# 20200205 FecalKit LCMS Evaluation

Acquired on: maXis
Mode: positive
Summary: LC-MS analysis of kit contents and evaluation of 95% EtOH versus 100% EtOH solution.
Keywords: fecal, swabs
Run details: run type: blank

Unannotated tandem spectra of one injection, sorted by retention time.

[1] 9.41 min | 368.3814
MZ;Abund
80.915;0.13
95.060;0.10
123.017;0.26
137.030;0.08
164.062;0.09
181.076;0.10
193.064;0.12
197.058;0.08
209.056;0.11
237.092;0.13
281.115;0.08
309.159;0.15
366.367;0.11
368.385;1.00

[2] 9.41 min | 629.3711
MZ;Abund
81.038;0.14
124.061;0.26
154.044;0.15
195.046;0.18
195.120;0.17
198.102;0.15
295.140;0.22
329.098;0.16
329.145;0.14
355.065;0.15
405.143;0.18
626.369;0.15
627.328;0.38
629.375;1.00

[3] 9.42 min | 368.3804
MZ;Abund
80.915;0.11
82.913;0.34
94.978;0.10
121.032;0.10
123.016;0.18
137.033;0.20
179.158;0.10
181.063;0.29
193.065;0.12
353.145;0.14
354.297;0.11
366.188;0.20
366.384;0.11
368.382;1.00

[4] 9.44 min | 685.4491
MZ;Abund
107.938;0.54
158.086;0.55
181.068;0.78
209.063;0.70
235.114;0.91
295.144;0.55
331.153;0.58
333.161;0.57
339.135;0.61
428.241;0.54
611.491;0.56
683.311;1.00
683.421;0.72
683.631;0.55

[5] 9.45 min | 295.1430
MZ;Abund
95.058;0.07
146.976;0.06
158.949;0.11
179.087;0.06
181.060;0.10
195.081;0.12
209.062;0.06
226.933;0.16
237.093;0.12
277.219;0.06
293.122;0.14
293.159;0.13
293.196;0.10
295.140;1.00

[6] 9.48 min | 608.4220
MZ;Abund
123.013;0.21
183.041;0.19
252.120;0.14
259.198;0.13
297.180;0.17
321.121;0.13
323.127;0.16
377.186;0.13
391.285;0.13
569.058;0.13
605.310;0.14
606.359;0.14
606.687;0.15
608.423;1.00

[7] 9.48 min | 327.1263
MZ;Abund
123.016;1.00
137.034;0.68
154.945;0.34
158.944;0.58
179.089;0.35
183.046;0.63
189.990;0.30
197.062;0.56
255.109;0.36
267.081;0.33
269.157;0.39
271.094;0.52
325.130;0.53
325.199;0.35

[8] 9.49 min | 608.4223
MZ;Abund
95.057;0.07
107.057;0.08
167.010;0.07
235.997;0.10
270.854;0.06
271.101;0.12
292.112;0.07
333.159;0.07
435.169;0.08
442.225;0.08
444.189;0.15
477.423;0.06
605.419;0.08
608.421;1.00

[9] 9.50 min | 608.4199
MZ;Abund
195.080;0.08
198.974;0.05
205.060;0.06
263.069;0.06
267.106;0.06
279.106;0.05
295.099;0.06
304.988;0.05
325.156;0.05
347.127;0.05
365.187;0.07
548.025;0.05
606.684;0.06
608.420;1.00

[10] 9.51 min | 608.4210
MZ;Abund
181.059;0.06
183.041;0.04
191.007;0.05
195.087;0.06
237.091;0.07
267.111;0.08
271.043;0.05
321.115;0.05
439.239;0.05
564.995;0.05
605.468;0.11
606.304;0.05
606.687;0.07
608.419;1.00

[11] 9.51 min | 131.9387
MZ;Abund
86.067;0.17
89.003;0.07
103.928;0.07
121.940;1.00
121.968;0.07
126.942;0.07
131.937;0.74

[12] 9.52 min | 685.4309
MZ;Abund
161.080;0.07
197.065;0.06
247.109;0.07
253.129;0.07
272.085;0.06
281.121;0.07
311.128;0.07
441.203;0.07
517.404;0.08
521.243;0.08
556.288;0.07
682.453;0.08
683.350;0.12
685.440;1.00

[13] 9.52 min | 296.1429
MZ;Abund
82.913;0.73
90.949;0.73
109.076;0.41
110.978;0.36
123.017;0.82
160.994;0.38
179.049;0.60
204.021;0.43
223.082;0.60
235.131;0.38
237.092;1.00
239.074;0.70
265.072;0.44
296.143;0.95

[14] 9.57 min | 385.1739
MZ;Abund
124.059;0.15
211.066;0.15
215.110;0.14
216.904;0.15
255.109;0.15
295.137;0.15
311.149;0.25
329.154;0.14
383.133;0.24
383.162;0.26
383.234;0.23
383.279;0.34
383.441;0.15
385.175;1.00

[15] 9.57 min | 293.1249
MZ;Abund
82.917;0.12
85.002;0.12
90.946;0.12
123.018;0.27
124.063;0.19
164.027;0.12
176.023;0.12
221.096;0.21
226.943;0.12
237.096;0.17
245.081;0.16
291.105;0.24
291.204;0.15
293.123;1.00

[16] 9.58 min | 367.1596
MZ;Abund
80.917;0.17
123.016;0.16
124.058;0.12
137.033;0.15
181.060;0.19
195.084;0.10
223.083;0.10
237.094;0.20
247.158;0.10
293.128;0.15
309.122;0.09
365.128;0.25
365.185;0.71
367.163;1.00

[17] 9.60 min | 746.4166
MZ;Abund
171.042;0.09
192.090;0.09
197.057;0.16
216.903;0.11
244.014;0.10
251.066;0.14
255.108;0.09
271.109;0.10
293.105;0.11
311.132;0.09
341.145;0.10
371.998;0.09
385.170;0.11
746.419;1.00

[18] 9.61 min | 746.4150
MZ;Abund
151.009;0.14
181.059;0.28
211.070;0.14
216.904;0.15
325.165;0.14
419.202;0.18
485.227;0.16
684.006;0.20
701.438;0.16
743.536;0.16
743.625;0.16
744.663;0.14
744.757;0.15
746.410;1.00

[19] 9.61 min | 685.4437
MZ;Abund
188.993;0.05
279.206;0.07
291.143;0.06
293.125;0.07
330.144;0.06
349.188;0.07
351.168;0.05
364.173;0.06
369.169;0.05
458.933;0.04
482.125;0.05
492.919;0.04
683.355;0.05
685.438;1.00

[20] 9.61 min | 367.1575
MZ;Abund
80.918;0.44
123.017;0.53
123.057;0.31
165.033;0.25
221.098;0.25
237.086;0.29
251.109;0.31
261.136;0.29
279.143;0.23
307.140;0.27
307.179;0.28
308.150;0.24
365.147;0.54
365.189;1.00

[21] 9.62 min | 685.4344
MZ;Abund
80.916;0.10
175.023;0.05
219.094;0.04
229.091;0.05
263.075;0.04
275.147;0.04
291.139;0.04
381.178;0.05
407.868;0.04
421.216;0.04
517.976;0.05
533.330;0.04
683.375;0.07
685.440;1.00

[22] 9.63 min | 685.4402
MZ;Abund
148.935;0.06
150.104;0.05
263.073;0.11
267.106;0.06
311.137;0.10
373.227;0.06
403.319;0.05
409.178;0.06
466.876;0.05
599.377;0.06
682.487;0.06
683.335;0.09
683.500;0.06
685.439;1.00

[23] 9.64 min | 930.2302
MZ;Abund
216.907;0.11
233.146;0.11
283.045;0.09
301.131;0.08
307.076;0.09
313.045;0.09
374.076;0.08
425.202;0.08
431.088;0.08
436.013;0.09
658.453;0.09
675.403;0.09
926.912;0.14
930.231;1.00

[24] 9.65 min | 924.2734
MZ;Abund
149.022;0.22
248.973;0.23
281.037;0.33
282.036;0.21
299.048;0.34
355.060;1.00
356.067;0.24
359.020;0.26
371.093;0.71
373.092;0.30
429.081;0.42
445.118;0.37
447.107;0.21
520.137;0.28

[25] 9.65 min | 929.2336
MZ;Abund
207.010;0.06
266.987;0.11
281.037;0.13
283.041;0.07
355.061;0.22
357.062;0.11
360.020;0.07
371.095;0.15
373.093;0.08
429.083;0.09
445.114;0.10
892.226;0.08
927.278;0.08
929.231;1.00

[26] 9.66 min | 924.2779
MZ;Abund
223.047;0.28
266.986;0.48
281.037;0.36
284.995;0.41
341.007;0.46
355.061;1.00
356.063;0.48
357.060;0.45
359.021;0.47
371.096;0.75
372.095;0.39
429.084;0.52
430.083;0.29
445.112;0.31

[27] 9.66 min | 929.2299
MZ;Abund
281.035;0.09
355.064;0.15
356.068;0.09
357.059;0.19
371.088;0.15
371.117;0.07
372.090;0.07
373.094;0.11
429.087;0.14
430.074;0.08
445.115;0.10
446.111;0.10
927.542;0.07
929.231;1.00

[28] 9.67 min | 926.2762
MZ;Abund
225.026;0.26
266.981;0.27
281.037;0.51
282.043;0.25
297.070;0.32
299.052;0.27
355.062;1.00
357.061;0.31
359.019;0.26
371.094;0.95
429.082;0.31
446.123;0.26
577.122;0.26
924.279;0.29

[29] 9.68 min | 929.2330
MZ;Abund
80.915;0.09
266.988;0.09
311.132;0.12
355.059;0.12
356.061;0.17
371.094;0.12
373.083;0.16
430.087;0.10
431.080;0.09
445.120;0.08
446.119;0.10
925.499;0.09
926.261;0.08
929.230;1.00

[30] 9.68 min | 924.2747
MZ;Abund
249.095;0.39
266.986;0.60
281.041;0.56
341.008;0.51
342.010;0.38
355.063;1.00
356.055;0.44
357.058;0.49
371.092;0.91
372.091;0.68
429.088;0.76
430.085;0.52
445.113;0.45
527.144;0.39

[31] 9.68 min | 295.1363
MZ;Abund
90.948;0.30
123.017;0.11
123.057;0.12
158.943;0.22
167.009;0.12
175.093;0.11
181.072;0.14
226.941;0.12
235.113;0.34
237.096;0.36
237.126;0.10
293.123;0.30
293.164;0.15
295.138;1.00

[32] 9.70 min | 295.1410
MZ;Abund
111.090;0.13
123.015;0.20
163.052;0.08
177.070;0.08
179.047;0.09
179.080;0.09
223.073;0.08
235.121;0.09
237.088;0.12
238.138;0.06
261.057;0.06
293.124;0.11
293.161;0.13
295.140;1.00

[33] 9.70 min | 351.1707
MZ;Abund
80.916;0.14
123.017;0.15
181.061;0.10
207.081;0.09
216.907;0.11
219.084;0.19
223.074;0.23
235.114;0.15
237.098;0.12
293.122;0.17
349.142;0.18
349.181;0.38
349.266;0.12
351.167;1.00

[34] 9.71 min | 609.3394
MZ;Abund
89.033;0.06
181.064;0.07
219.118;0.07
226.932;0.08
264.966;0.07
279.113;0.06
287.143;0.07
303.222;0.05
329.142;0.07
353.152;0.06
568.910;0.05
607.291;0.08
607.339;0.16
609.340;1.00

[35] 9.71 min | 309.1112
MZ;Abund
80.917;0.98
137.028;0.22
138.045;0.22
165.005;0.26
193.066;0.27
223.077;0.31
247.120;0.30
251.076;0.31
251.115;0.25
262.048;0.23
307.103;0.54
307.142;1.00
307.179;0.33
307.210;0.32

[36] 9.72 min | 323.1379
MZ;Abund
120.961;0.08
121.039;0.09
159.020;0.12
219.092;0.15
235.115;0.11
256.937;0.09
262.122;0.08
265.086;0.09
266.173;0.09
282.297;0.08
294.237;0.10
321.116;0.13
321.158;0.34
323.136;1.00

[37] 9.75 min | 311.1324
MZ;Abund
80.917;0.48
82.911;0.16
107.940;0.29
123.016;0.56
137.035;0.20
197.061;0.18
222.104;0.17
237.094;0.31
253.087;0.27
253.124;0.24
255.104;0.28
275.119;0.16
309.121;1.00
309.194;0.18

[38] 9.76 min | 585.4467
MZ;Abund
80.916;0.10
90.946;0.09
123.014;0.17
226.933;0.07
277.131;0.07
326.090;0.07
367.160;0.08
502.943;0.09
525.237;0.08
582.298;0.07
582.338;0.13
583.280;0.18
583.338;0.26
585.450;1.00

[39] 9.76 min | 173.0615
MZ;Abund
95.061;0.04
131.901;0.03
173.058;1.00

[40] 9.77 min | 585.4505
MZ;Abund
90.949;0.05
132.962;0.08
192.052;0.05
221.100;0.09
295.166;0.05
393.207;0.05
399.189;0.05
423.226;0.04
529.382;0.08
582.326;0.08
583.307;0.06
583.447;0.06
583.618;0.05
585.448;1.00

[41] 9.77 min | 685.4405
MZ;Abund
189.029;0.06
216.016;0.04
216.914;0.04
226.937;0.06
240.999;0.04
269.125;0.04
271.103;0.04
295.102;0.04
339.137;0.05
614.070;0.06
682.365;0.05
683.558;0.06
683.627;0.04
685.441;1.00

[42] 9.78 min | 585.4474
MZ;Abund
197.064;0.06
204.006;0.06
209.060;0.06
216.920;0.07
237.096;0.07
279.145;0.07
295.137;0.07
311.135;0.08
329.146;0.08
343.104;0.07
582.389;0.06
583.249;0.12
583.323;0.10
585.445;1.00

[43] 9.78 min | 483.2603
MZ;Abund
80.915;0.31
137.033;0.23
143.021;0.20
144.997;0.20
177.071;0.21
183.045;0.32
197.063;0.34
209.061;0.21
221.097;0.31
237.094;0.33
251.111;0.44
255.117;0.27
481.202;0.63
481.252;1.00

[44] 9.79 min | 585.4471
MZ;Abund
90.947;0.10
123.019;0.07
191.008;0.08
209.067;0.13
251.069;0.07
267.107;0.08
309.155;0.12
329.148;0.10
349.194;0.09
493.257;0.07
530.390;0.07
583.320;0.09
583.374;0.08
585.452;1.00

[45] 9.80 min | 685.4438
MZ;Abund
179.047;0.04
184.870;0.04
265.127;0.04
323.158;0.03
324.878;0.04
341.151;0.04
365.219;0.03
381.186;0.07
469.243;0.07
683.313;0.06
683.365;0.07
683.544;0.11
683.620;0.04
685.437;1.00

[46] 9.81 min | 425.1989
MZ;Abund
121.037;0.38
123.016;0.25
137.034;0.54
177.071;0.42
181.063;0.45
183.039;0.23
235.078;0.33
237.095;0.31
267.112;0.30
295.143;0.26
309.120;0.28
368.083;0.23
423.193;0.85
423.232;1.00

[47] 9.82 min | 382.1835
MZ;Abund
90.948;0.77
121.042;0.58
123.015;1.00
165.031;0.44
169.026;0.42
195.084;0.57
197.061;0.46
233.123;0.50
311.168;0.43
321.151;0.63
325.146;0.76
345.155;0.46
380.259;0.46
382.189;0.68

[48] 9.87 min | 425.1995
MZ;Abund
90.946;0.38
123.016;0.27
158.943;0.21
181.065;0.24
183.041;0.24
209.061;0.28
251.108;0.19
293.129;0.21
366.181;0.19
367.154;0.21
377.323;0.19
423.193;1.00
423.225;0.56
423.254;0.37

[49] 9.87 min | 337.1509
MZ;Abund
80.917;0.29
100.045;0.32
107.062;0.35
111.052;0.28
111.089;0.51
114.064;0.30
123.017;0.28
125.072;0.26
303.295;0.45
321.302;0.38
335.137;0.49
335.173;0.66
335.209;0.41
337.151;1.00

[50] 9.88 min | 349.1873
MZ;Abund
123.016;0.16
134.973;0.11
138.036;0.12
144.999;0.11
175.013;0.17
177.093;0.12
221.062;0.15
235.120;0.15
291.113;0.11
291.186;0.11
293.119;0.13
347.172;0.32
347.248;0.17
349.186;1.00

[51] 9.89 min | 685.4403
MZ;Abund
162.973;0.04
169.067;0.04
179.045;0.04
195.078;0.05
229.026;0.05
324.136;0.04
367.163;0.05
383.184;0.04
414.001;0.04
425.220;0.04
455.227;0.04
682.363;0.07
683.357;0.06
685.437;1.00

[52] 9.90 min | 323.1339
MZ;Abund
80.915;0.16
123.016;0.20
177.073;0.14
183.049;0.13
191.047;0.15
209.062;0.27
264.044;0.13
265.093;0.15
265.134;0.13
311.028;0.14
321.117;0.30
321.190;0.35
321.221;0.20
323.138;1.00

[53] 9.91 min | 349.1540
MZ;Abund
102.983;0.56
107.938;0.63
132.963;0.79
163.018;0.72
191.007;0.59
191.125;0.67
219.087;0.56
233.099;0.91
237.093;0.77
251.139;0.67
291.105;0.57
293.122;0.63
315.179;1.00
347.129;0.72

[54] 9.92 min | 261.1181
MZ;Abund
85.035;0.06
90.946;0.17
98.985;0.05
113.051;0.05
124.065;0.12
176.126;0.06
189.071;0.05
193.026;0.06
203.014;0.05
203.089;0.06
206.102;0.05
232.106;0.04
243.045;0.05
261.116;1.00

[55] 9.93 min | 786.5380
MZ;Abund
122.070;0.94
123.016;0.21
124.062;1.00
283.101;0.23
327.131;0.23
383.128;0.19
439.222;0.22
495.264;0.23
503.474;0.15
551.326;0.19
663.458;0.48
664.463;0.22
783.392;0.19
783.448;0.16

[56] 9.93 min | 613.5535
MZ;Abund
90.948;0.17
161.000;0.11
165.035;0.10
211.080;0.16
217.061;0.10
223.078;0.13
279.115;0.13
311.131;0.14
329.151;0.18
497.266;0.10
610.345;0.52
610.405;0.18
611.337;0.36
613.553;1.00

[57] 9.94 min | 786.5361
MZ;Abund
122.072;0.72
124.062;1.00
125.063;0.13
205.024;0.10
453.198;0.10
495.253;0.13
551.327;0.17
552.323;0.11
607.399;0.18
663.452;0.56
664.456;0.46
783.635;0.10
783.693;0.10
786.539;0.11

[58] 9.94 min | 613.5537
MZ;Abund
181.062;0.18
189.035;0.12
209.059;0.17
235.113;0.13
267.114;0.13
298.134;0.13
309.122;0.15
329.148;0.13
427.234;0.18
610.344;0.48
610.464;0.17
611.299;0.29
611.342;0.48
613.550;1.00

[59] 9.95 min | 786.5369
MZ;Abund
122.071;0.61
123.071;0.15
124.062;1.00
125.064;0.07
327.066;0.07
495.265;0.09
551.333;0.12
602.518;0.06
607.390;0.10
663.455;0.44
664.453;0.21
665.457;0.16
783.451;0.07
786.525;0.07

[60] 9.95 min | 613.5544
MZ;Abund
80.915;0.15
123.017;0.13
181.061;0.13
197.097;0.13
221.094;0.20
295.140;0.20
311.935;0.12
318.837;0.13
439.234;0.22
610.338;0.37
611.263;0.16
611.297;0.25
611.334;0.33
613.557;1.00

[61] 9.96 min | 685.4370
MZ;Abund
685.350;0.01
685.437;1.00

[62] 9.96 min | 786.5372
MZ;Abund
122.070;0.49
123.072;0.07
124.062;1.00
125.063;0.08
327.068;0.07
383.133;0.07
439.195;0.08
495.266;0.17
496.257;0.16
551.326;0.18
607.388;0.21
663.457;0.45
664.454;0.16
665.456;0.08

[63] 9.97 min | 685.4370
MZ;Abund
685.437;1.00

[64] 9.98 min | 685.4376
MZ;Abund
685.437;1.00

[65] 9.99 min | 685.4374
MZ;Abund
685.437;1.00

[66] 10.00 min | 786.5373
MZ;Abund
122.071;0.62
123.074;0.06
124.061;1.00
125.063;0.06
383.132;0.06
439.198;0.12
495.263;0.17
551.326;0.16
607.390;0.12
608.395;0.08
663.456;0.65
664.460;0.26
665.462;0.07
786.541;0.08

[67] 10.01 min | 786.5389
MZ;Abund
122.071;0.52
123.074;0.06
124.061;1.00
125.064;0.09
383.132;0.06
439.197;0.09
495.261;0.15
496.264;0.05
551.325;0.10
607.390;0.10
608.394;0.06
663.455;0.54
664.459;0.25
786.544;0.05

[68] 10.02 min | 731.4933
MZ;Abund
231.044;0.02
237.093;0.01
386.989;0.01
483.258;0.02
495.265;0.01
551.332;0.01
685.438;0.04
686.442;0.49
687.444;1.00
688.448;0.20
689.020;0.01
689.443;0.03
729.601;0.02
731.497;0.06

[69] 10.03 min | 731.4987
MZ;Abund
82.914;0.02
137.072;0.02
309.165;0.02
327.068;0.02
439.202;0.02
441.199;0.02
551.330;0.02
685.436;0.02
686.440;0.54
687.444;1.00
688.444;0.26
728.472;0.02
729.632;0.02
731.504;0.03

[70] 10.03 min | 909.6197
MZ;Abund
124.060;0.39
125.063;0.09
173.000;0.04
184.868;0.07
206.119;0.05
209.063;0.04
225.059;0.04
247.152;1.00
248.154;0.18
253.135;0.04
291.149;0.04
483.007;0.04
492.230;0.05
685.451;0.04

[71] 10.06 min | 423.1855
MZ;Abund
80.917;0.26
90.946;0.41
123.015;0.62
181.065;0.51
205.100;0.35
209.062;0.28
221.097;0.37
237.096;0.49
251.111;0.49
293.120;0.32
365.179;0.29
393.163;0.28
421.206;1.00
421.302;0.36

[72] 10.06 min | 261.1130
MZ;Abund
123.058;0.91
138.079;0.60
146.981;0.79
149.055;0.88
159.023;0.95
174.107;0.74
174.948;0.56
175.044;0.70
193.100;0.60
204.114;0.91
205.062;1.00
222.069;0.79
245.073;0.95
259.098;0.95

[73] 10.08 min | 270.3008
MZ;Abund
85.070;0.03
123.017;0.06
131.041;0.04
132.962;0.04
133.064;0.03
134.978;0.06
141.029;0.03
175.136;0.03
177.076;0.03
179.088;0.03
186.204;0.06
197.064;0.04
254.232;0.04
270.302;1.00

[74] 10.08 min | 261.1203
MZ;Abund
85.072;0.64
90.946;1.00
102.984;0.36
118.982;0.52
124.060;0.55
132.966;0.63
153.119;0.48
187.052;0.44
189.072;0.36
190.973;0.34
202.088;0.70
202.977;0.58
215.087;0.53
219.112;0.38

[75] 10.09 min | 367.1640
MZ;Abund
82.914;0.13
123.019;0.31
125.036;0.13
179.085;0.13
181.062;0.15
193.066;0.15
195.080;0.20
221.064;0.12
225.055;0.17
237.095;0.31
295.134;0.12
365.135;0.23
365.186;0.62
367.166;1.00

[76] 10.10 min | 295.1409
MZ;Abund
90.947;0.48
123.017;0.20
158.942;0.26
179.049;0.17
181.026;0.10
181.066;0.10
191.055;0.08
221.101;0.13
226.936;0.16
237.091;0.14
293.125;0.11
293.159;0.13
293.195;0.07
295.139;1.00

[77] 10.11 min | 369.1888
MZ;Abund
123.014;0.41
124.020;0.19
132.961;0.19
137.032;0.17
158.948;0.18
177.070;0.26
223.075;0.45
223.115;0.18
237.099;0.33
281.086;0.15
293.123;0.30
309.098;0.23
367.167;1.00
367.202;0.66

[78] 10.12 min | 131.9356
MZ;Abund
78.969;0.07
86.066;0.07
103.928;0.15
121.941;1.00
131.937;0.61

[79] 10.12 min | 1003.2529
MZ;Abund
192.989;0.14
208.998;0.15
226.933;0.18
282.034;0.14
355.064;0.30
357.059;0.24
371.110;0.20
372.092;0.33
373.097;0.18
430.082;0.23
504.110;0.23
521.152;0.22
1001.286;0.28
1003.257;1.00

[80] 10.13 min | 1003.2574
MZ;Abund
191.014;0.09
265.008;0.11
281.038;0.13
283.039;0.10
284.990;0.13
299.039;0.10
355.057;0.14
359.017;0.13
371.081;0.14
372.106;0.09
445.116;0.09
446.124;0.15
1000.297;0.09
1003.244;1.00

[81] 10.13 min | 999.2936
MZ;Abund
207.014;0.21
223.048;0.25
225.025;0.51
266.983;0.29
281.040;0.25
285.001;0.24
341.008;0.32
355.062;1.00
356.056;0.39
371.096;0.76
372.098;0.29
423.112;0.18
429.079;0.45
445.111;0.33

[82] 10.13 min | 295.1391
MZ;Abund
90.948;0.49
91.951;0.07
97.034;0.07
110.981;0.08
123.017;0.10
158.942;0.35
179.088;0.08
195.085;0.11
223.072;0.07
226.933;0.13
235.113;0.27
236.117;0.07
237.092;0.17
295.141;1.00

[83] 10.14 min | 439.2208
MZ;Abund
80.915;0.24
90.947;0.21
137.033;0.30
163.046;0.19
179.064;0.15
181.062;0.19
205.061;0.18
279.157;0.20
333.201;0.20
349.147;0.15
379.162;0.22
437.148;0.19
437.214;0.46
439.225;1.00

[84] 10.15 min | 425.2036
MZ;Abund
123.014;0.32
137.034;0.29
163.049;0.12
181.061;0.13
193.069;0.20
237.096;0.19
251.110;0.12
277.140;0.09
291.141;0.11
295.143;0.28
349.154;0.17
354.951;0.10
423.192;0.91
425.210;1.00

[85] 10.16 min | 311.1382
MZ;Abund
97.072;0.10
107.938;0.16
123.016;0.31
124.997;0.09
181.063;0.19
193.044;0.09
197.065;0.08
211.046;0.11
251.119;0.11
253.130;0.09
255.104;0.09
309.122;0.23
309.159;0.35
311.134;1.00

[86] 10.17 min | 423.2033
MZ;Abund
90.946;0.35
163.054;0.30
177.070;0.38
181.064;0.38
207.080;0.32
209.062;0.31
219.051;0.35
221.097;0.29
237.094;0.37
263.112;0.33
285.114;0.32
337.190;0.42
353.147;0.32
421.208;1.00

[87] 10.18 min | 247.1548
MZ;Abund
80.914;0.01
119.063;0.01
124.061;1.00
125.064;0.11
129.916;0.01
144.995;0.02
148.064;0.11
148.988;0.01
165.094;0.06
206.124;0.05
207.914;0.01
217.935;0.02
228.065;0.01
229.059;0.01

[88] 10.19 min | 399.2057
MZ;Abund
80.915;0.19
90.946;0.29
123.014;0.21
158.945;0.43
181.064;0.53
205.063;0.21
209.062;0.41
210.064;0.19
265.091;0.21
281.124;0.20
351.142;0.24
397.173;1.00
397.209;0.47
397.315;0.25

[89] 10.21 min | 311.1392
MZ;Abund
83.055;0.14
95.019;0.15
148.068;0.11
152.086;0.12
158.941;0.18
183.039;0.14
227.016;0.13
237.098;0.23
243.925;0.18
253.128;0.21
281.090;0.12
309.119;0.44
309.153;0.38
311.137;1.00

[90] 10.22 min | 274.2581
MZ;Abund
80.916;1.00
85.010;0.24
106.058;0.43
132.962;0.25
133.902;0.23
137.073;0.32
173.082;0.27
206.877;0.24
215.046;0.25
228.996;0.26
230.124;0.29
234.966;0.24
254.241;0.41
255.235;0.50

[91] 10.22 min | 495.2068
MZ;Abund
123.018;0.48
149.107;0.22
205.065;0.33
226.936;0.22
239.113;0.34
249.096;0.52
267.109;0.30
278.133;0.21
307.145;0.28
333.195;0.24
337.142;0.26
351.285;0.27
435.215;0.24
493.233;1.00
